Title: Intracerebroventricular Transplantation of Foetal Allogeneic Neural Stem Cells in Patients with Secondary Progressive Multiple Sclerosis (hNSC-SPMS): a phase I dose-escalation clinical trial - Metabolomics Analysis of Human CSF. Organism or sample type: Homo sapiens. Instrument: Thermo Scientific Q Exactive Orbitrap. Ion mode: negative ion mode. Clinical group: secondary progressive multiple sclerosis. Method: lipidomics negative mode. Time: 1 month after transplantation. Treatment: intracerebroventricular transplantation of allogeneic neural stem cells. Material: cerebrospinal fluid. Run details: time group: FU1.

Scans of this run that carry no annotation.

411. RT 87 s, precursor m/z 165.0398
165.0400/0.16 | 149.0085/1.00 | 92.9999/0.05 | 91.0207/0.05 | 74.9892/0.05

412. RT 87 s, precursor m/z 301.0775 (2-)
289.2385/0.08 | 284.9901/0.21 | 257.5971/0.09 | 245.2204/0.09 | 241.0566/0.09 | 230.3263/0.08 | 174.6016/0.11 | 149.0082/0.10 | 130.9718/0.09 | 122.6331/0.09 | 94.0782/0.08 | 77.7308/0.09 | 71.0296/0.07 | 66.9561/0.08 | 59.0124/1.00

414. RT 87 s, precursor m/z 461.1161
461.1149/0.05 | 445.0856/0.09 | 371.0660/1.00 | 355.0343/0.04 | 340.1226/0.04 | 339.0047/0.13 | 307.2904/0.04 | 282.9964/0.06 | 281.0156/0.23 | 264.9873/0.04 | 89.0414/0.81

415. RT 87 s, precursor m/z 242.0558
226.0258/1.00 | 225.0255/0.09 | 224.0284/0.33 | 151.0049/0.02 | 150.0080/0.03 | 93.0174/0.03 | 93.0001/0.03 | 92.0202/0.03 | 91.0208/0.05 | 74.9893/0.03

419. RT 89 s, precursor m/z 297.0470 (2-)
315.0591/0.21 | 299.0275/0.44 | 297.0469/1.00 | 281.0164/0.22 | 264.9849/0.40 | 165.0198/0.06 | 149.0085/0.73 | 55.9673/0.04

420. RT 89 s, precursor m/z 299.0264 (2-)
301.0060/0.07 | 299.0236/0.18 | 282.9948/0.22 | 266.9624/0.04 | 239.0599/0.12 | 223.0287/0.07 | 217.0038/0.02 | 167.0202/0.03 | 151.0055/0.02 | 150.9877/0.04 | 149.0088/0.18 | 59.0124/1.00

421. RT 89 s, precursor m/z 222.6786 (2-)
241.0391/0.29 | 206.9961/0.49 | 149.0084/0.67 | 92.9999/0.45 | 74.9893/1.00

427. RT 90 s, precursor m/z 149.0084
149.0084/1.00 | 137.1146/0.03 | 92.9999/0.07 | 67.0289/0.03 | 65.9970/0.05 | 65.0130/0.04

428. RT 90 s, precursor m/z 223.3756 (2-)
241.0385/0.26 | 206.9970/0.48 | 149.0085/0.66 | 92.9998/0.45 | 74.9893/1.00

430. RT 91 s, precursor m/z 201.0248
201.0250/0.12 | 159.0139/0.06 | 157.0346/0.06 | 59.0124/1.00

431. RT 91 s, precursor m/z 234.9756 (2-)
207.9525/0.07 | 148.9375/0.03 | 79.2366/0.03 | 78.9155/0.02 | 65.2683/0.02 | 59.0124/1.00 | 58.6135/0.02 | 57.9869/0.02 | 57.2987/0.02 | 55.6780/0.02

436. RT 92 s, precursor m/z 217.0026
217.0029/0.17 | 174.9916/0.42 | 132.9809/0.04 | 59.0124/1.00

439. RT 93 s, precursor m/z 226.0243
226.0259/1.00 | 163.9496/0.03 | 94.9963/0.02 | 88.0881/0.02 | 78.9462/0.02

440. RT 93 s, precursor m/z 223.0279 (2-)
241.0383/0.01 | 223.0279/1.00 | 206.9961/0.02 | 149.0087/0.03 | 135.8376/0.01 | 121.6757/0.01 | 92.9998/0.02 | 74.9892/0.06 | 70.8136/0.01 | 67.1704/0.01

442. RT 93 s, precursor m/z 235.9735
208.9508/0.02 | 191.9837/0.04 | 178.0985/0.03 | 97.0316/0.02 | 69.0550/0.02 | 59.0124/1.00

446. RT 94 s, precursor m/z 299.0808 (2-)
301.0051/0.16 | 282.9951/0.71 | 266.9622/0.07 | 239.0598/0.17 | 223.0281/0.05 | 167.0178/0.04 | 150.9876/0.10 | 149.0083/0.17 | 108.0334/0.03 | 81.7195/0.03 | 78.0498/0.02 | 67.2240/0.03 | 59.0124/1.00

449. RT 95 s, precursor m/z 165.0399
165.0396/0.13 | 149.0085/1.00 | 93.0000/0.06 | 91.0205/0.03 | 74.9894/0.04

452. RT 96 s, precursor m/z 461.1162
461.1108/0.04 | 445.0836/0.08 | 442.2852/0.03 | 410.2358/0.03 | 371.0659/1.00 | 355.0372/0.08 | 339.0039/0.11 | 282.9951/0.06 | 281.0161/0.30 | 223.0276/0.04 | 102.9415/0.03 | 89.0413/0.72 | 62.0466/0.03 | 58.9788/0.03

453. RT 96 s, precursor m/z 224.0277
224.0284/1.00 | 207.9971/0.02 | 150.0083/0.01 | 149.0083/0.02 | 93.9992/0.01 | 92.9999/0.03 | 75.9889/0.01 | 74.9892/0.04 | 74.9408/0.01

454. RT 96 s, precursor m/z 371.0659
367.3065/0.06 | 339.7180/0.05 | 295.1246/0.05 | 288.8020/0.05 | 249.9190/0.04 | 223.0278/1.00 | 149.0085/0.32 | 89.0412/0.22 | 66.9369/0.04

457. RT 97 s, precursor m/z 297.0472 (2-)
315.0608/0.31 | 299.0263/0.49 | 297.0471/1.00 | 281.0167/0.25 | 264.9850/0.70 | 173.4330/0.18 | 149.0085/0.74 | 91.1644/0.19 | 80.5121/0.20 | 72.0017/0.16 | 69.9086/0.20 | 61.7932/0.18 | 60.4483/0.16 | 55.8758/0.14 | 51.3890/0.14

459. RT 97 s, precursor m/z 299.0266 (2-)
301.0052/0.10 | 299.0250/0.12 | 282.9952/0.37 | 266.9632/0.03 | 239.0597/0.16 | 180.3100/0.02 | 167.0192/0.03 | 150.9881/0.04 | 149.0082/0.15 | 59.0124/1.00

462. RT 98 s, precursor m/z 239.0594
239.0594/0.10 | 223.0280/1.00 | 167.0192/0.07 | 149.0085/0.38 | 91.0207/0.11 | 74.9892/0.03

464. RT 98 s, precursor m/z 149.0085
149.0084/1.00 | 143.8536/0.03 | 131.0602/0.03 | 112.9262/0.03 | 105.0439/0.03 | 92.9997/0.06 | 87.8640/0.03 | 74.9892/0.05 | 65.9970/0.06 | 65.0130/0.04

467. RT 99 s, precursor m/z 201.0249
201.0249/0.12 | 159.0138/0.06 | 157.0344/0.06 | 59.0124/1.00

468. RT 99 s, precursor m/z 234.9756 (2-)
254.3736/0.03 | 210.8691/0.03 | 207.9525/0.04 | 148.9383/0.04 | 139.4403/0.03 | 125.9240/0.02 | 114.9745/0.02 | 114.7648/0.03 | 109.0655/0.02 | 94.6012/0.02 | 90.7334/0.02 | 90.5507/0.03 | 82.1763/0.03 | 76.9863/0.02 | 59.0124/1.00 | 53.5004/0.02

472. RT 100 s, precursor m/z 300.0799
283.9948/0.18 | 246.9079/0.08 | 240.0608/0.15 | 158.7990/0.07 | 151.0056/0.12 | 150.0098/0.12 | 149.0086/0.12 | 143.8929/0.07 | 121.0995/0.08 | 74.0209/0.07 | 60.0157/0.12 | 59.0124/1.00 | 52.9717/0.06

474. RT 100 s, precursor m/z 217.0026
217.0028/0.15 | 174.9916/0.40 | 59.0124/1.00

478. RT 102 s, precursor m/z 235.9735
208.9499/0.04 | 191.9831/0.08 | 117.1469/0.02 | 59.0124/1.00

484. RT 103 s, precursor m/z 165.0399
165.0398/0.15 | 149.0085/1.00 | 92.9998/0.08 | 91.0207/0.05 | 74.9894/0.05
